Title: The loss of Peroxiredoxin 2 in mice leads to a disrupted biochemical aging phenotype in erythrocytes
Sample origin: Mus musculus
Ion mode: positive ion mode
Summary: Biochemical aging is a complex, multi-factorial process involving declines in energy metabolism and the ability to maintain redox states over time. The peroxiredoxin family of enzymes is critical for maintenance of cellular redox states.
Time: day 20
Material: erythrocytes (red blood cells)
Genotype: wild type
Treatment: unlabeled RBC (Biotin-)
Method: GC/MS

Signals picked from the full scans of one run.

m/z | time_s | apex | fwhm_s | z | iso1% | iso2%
72.3 | 509 | 1.2e5 | 3 | - | - | -
77.1 | 509 | 1.2e5 | 1 | - | - | -
260.3 | 509 | 2.1e5 | 1 | 1 | 25 | -
209.1 | 510 | 8.9e4 | 3 | - | - | -
206.4 | 510 | 7.6e4 | 4 | - | - | -
129.0 | 511 | 7.4e4 | 1 | - | - | -
149.3 | 511 | 8.2e4 | 1 | - | - | -
96.1 | 511 | 7.3e4 | 2 | - | - | -
299.1 | 512 | 8.9e4 | 1 | 1 | 30 | 18
297.9 | 512 | 6.6e4 | 1 | - | - | -
149.0 | 513 | 7.4e4 | 2 | - | - | -
133.2 | 513 | 6.6e4 | 2 | - | - | -
96.0 | 515 | 7.2e4 | 2 | - | - | -
86.2 | 515 | 1.2e5 | 1 | - | - | -
58.2 | 515 | 7.4e4 | 2 | - | - | -
191.2 | 517 | 6.5e4 | 2 | - | - | -
146.3 | 518 | 1.2e5 | 2 | - | - | -
299.4 | 520 | 8.0e4 | 1 | - | - | -
145.9 | 520 | 7.0e4 | 2 | - | - | -
74.1 | 521 | 7.7e4 | 4 | - | - | -
211.1 | 522 | 1.6e5 | 3 | - | - | -
59.2 | 522 | 6.6e4 | 1 | - | - | -
212.1 | 522 | 1.4e5 | 1 | - | - | -
66.3 | 522 | 8.4e4 | 2 | - | - | -
209.1 | 522 | 8.2e4 | 3 | - | - | -
96.1 | 524 | 6.4e4 | 3 | - | - | -
191.0 | 524 | 8.4e4 | 2 | - | - | -
206.0 | 524 | 8.2e4 | 2 | - | - | -
221.1 | 526 | 7.8e4 | 1 | - | - | -
267.2 | 526 | 7.1e4 | 1 | - | - | -
281.2 | 526 | 1.0e5 | 10 | - | - | -
191.1 | 527 | 1.1e5 | 4 | - | - | -
206.2 | 527 | 6.9e4 | 1 | - | - | -
209.2 | 527 | 6.5e4 | 7 | - | - | -
128.1 | 528 | 7.7e4 | 1 | - | - | -
69.2 | 528 | 1.4e5 | 1 | - | - | -
102.1 | 528 | 1.3e5 | 1 | - | - | -
115.0 | 528 | 8.3e4 | 2 | - | - | -
140.7 | 528 | 7.2e4 | 2 | - | - | -
215.9 | 528 | 6.5e4 | 2 | - | - | -
258.4 | 529 | 6.8e4 | 2 | - | - | -
248.2 | 530 | 2.5e5 | 1 | 1 | 26 | -
146.5 | 530 | 2.1e5 | 2 | - | - | -
230.1 | 530 | 2.1e5 | 1 | - | - | -
133.1 | 530 | 1.9e5 | 1 | - | - | -
84.2 | 530 | 1.6e5 | 1 | - | - | -
348.1 | 530 | 1.2e5 | 2 | 1 | 38 | -
244.1 | 530 | 1.1e5 | 2 | - | - | -
134.1 | 530 | 8.0e4 | 2 | - | - | -
204.3 | 530 | 7.1e4 | 1 | - | - | -
139.9 | 530 | 7.1e4 | 1 | - | - | -
243.2 | 530 | 6.6e4 | 2 | - | - | -
103.0 | 530 | 6.6e4 | 1 | - | - | -
72.1 | 530 | 3.1e5 | 1 | - | - | -
245.4 | 530 | 2.8e5 | 2 | - | - | -
100.1 | 530 | 2.2e5 | 2 | 1 | 12 | -
129.1 | 530 | 2.1e5 | 1 | - | - | -
56.1 | 530 | 1.9e5 | 1 | - | - | -
218.2 | 530 | 1.7e5 | 1 | - | - | -
127.3 | 530 | 1.5e5 | 1 | - | - | -
59.1 | 530 | 1.1e5 | 2 | - | - | -
130.1 | 530 | 1.0e5 | 1 | - | - | -
219.1 | 530 | 8.7e4 | 1 | - | - | -
131.1 | 530 | 8.6e4 | 3 | - | - | -
203.7 | 530 | 8.0e4 | 1 | - | - | -
55.1 | 530 | 8.9e4 | 2 | - | - | -
205.3 | 530 | 6.6e4 | 2 | - | - | -
71.1 | 530 | 6.6e4 | 4 | - | - | -
221.2 | 530 | 1.2e5 | 1 | - | - | -
86.2 | 531 | 8.0e4 | 3 | - | - | -
188.2 | 533 | 1.4e5 | 2 | - | - | -
69.0 | 533 | 9.6e4 | 3 | - | - | -
218.1 | 533 | 7.0e4 | 2 | - | - | -
72.3 | 533 | 1.4e5 | 1 | - | - | -
145.9 | 534 | 6.4e4 | 1 | - | - | -
192.2 | 534 | 8.7e4 | 1 | - | - | -
280.9 | 534 | 9.1e4 | 2 | - | - | -
221.1 | 535 | 1.5e5 | 2 | - | - | -
355.1 | 535 | 9.8e4 | 1 | - | - | -
52.2 | 537 | 6.8e4 | 2 | - | - | -
133.1 | 537 | 1.0e5 | 1 | - | - | -
209.1 | 537 | 1.2e5 | 2 | 1 | 19 | -
72.5 | 538 | 1.3e5 | 2 | - | - | -
74.1 | 538 | 7.5e4 | 6 | - | - | -
208.1 | 539 | 1.2e5 | 3 | - | - | -
146.3 | 539 | 7.5e4 | 2 | - | - | -
206.4 | 541 | 1.3e5 | 1 | - | - | -
282.0 | 541 | 6.4e4 | 2 | - | - | -
69.1 | 542 | 8.5e4 | 3 | - | - | -
149.0 | 542 | 7.6e4 | 1 | - | - | -
209.2 | 544 | 6.5e4 | 7 | - | - | -
257.3 | 545 | 7.9e4 | 1 | 1 | 25 | -
206.3 | 545 | 1.2e5 | 2 | - | - | -
451.2 | 545 | 2.7e5 | 1 | 1 | 38 | 23
298.9 | 545 | 6.4e4 | 1 | - | - | -
133.1 | 546 | 8.8e4 | 3 | - | - | -
74.0 | 546 | 7.3e4 | 3 | - | - | -
299.3 | 546 | 6.6e4 | 2 | - | - | -
146.5 | 547 | 1.3e5 | 2 | - | - | -
86.1 | 549 | 1.2e5 | 1 | - | - | -
